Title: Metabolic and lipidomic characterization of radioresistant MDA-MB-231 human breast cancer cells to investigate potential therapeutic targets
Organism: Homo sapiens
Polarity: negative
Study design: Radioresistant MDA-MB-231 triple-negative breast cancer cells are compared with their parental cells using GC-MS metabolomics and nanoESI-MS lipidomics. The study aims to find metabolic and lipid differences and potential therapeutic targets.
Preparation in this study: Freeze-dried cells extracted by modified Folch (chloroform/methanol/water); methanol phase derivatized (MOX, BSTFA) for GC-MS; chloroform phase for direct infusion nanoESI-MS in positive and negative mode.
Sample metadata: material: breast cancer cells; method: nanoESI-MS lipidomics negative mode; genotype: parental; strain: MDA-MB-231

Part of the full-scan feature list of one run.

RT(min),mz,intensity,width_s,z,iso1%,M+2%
0.40,613.3,3.5e3,7,-,-,-
0.40,592.3,3.3e3,2,-,-,-
0.40,718.6,3.2e3,4,-,-,-
0.40,588.3,2.7e3,1,-,-,-
0.40,883.5,2.1e3,3,-,-,-
0.40,886.6,4.3e3,7,-,-,-
0.40,761.6,3.3e3,3,-,-,-
0.41,1066.5,2.9e3,5,-,-,-
0.41,617.0,2.7e3,9,-,-,-
0.41,1040.7,2.3e3,8,-,-,-
0.41,805.5,2.3e3,6,-,-,-
0.41,578.1,4.2e3,7,-,-,-
0.41,550.1,3.9e3,10,-,-,-
0.41,790.4,3.6e3,7,-,-,-
0.41,809.4,3.1e3,12,-,-,-
0.41,597.9,2.0e3,5,-,-,-
0.41,807.3,4.1e3,7,-,-,-
0.41,833.6,2.6e3,11,-,-,-
0.41,597.5,2.3e3,1,-,-,-
0.41,634.1,2.1e3,2,-,-,-
0.41,888.9,1.9e3,1,-,-,-
0.41,721.6,1.9e3,6,-,-,-
0.41,558.3,3.6e3,8,-,-,-
0.41,775.8,2.9e3,4,-,-,-
0.41,550.9,2.5e3,8,-,-,-
0.41,622.2,2.1e3,7,-,-,-
0.41,787.7,4.8e3,6,-,-,-
0.41,607.3,2.9e3,2,-,-,-
0.41,818.6,2.8e3,2,-,-,-
0.41,508.3,2.4e3,6,-,-,-
0.41,774.5,2.3e3,4,-,-,-
0.41,632.5,2.2e3,2,-,-,-
0.41,746.7,2.0e3,5,-,-,-
0.42,761.2,4.6e3,12,-,-,-
0.42,590.3,3.4e3,2,-,-,-
0.42,809.0,3.0e3,17,-,-,-
0.42,809.8,2.8e3,6,-,-,-
0.42,834.5,2.8e3,11,-,-,-
0.42,818.2,2.7e3,5,-,-,-
0.42,863.6,3.8e3,4,1,69,-
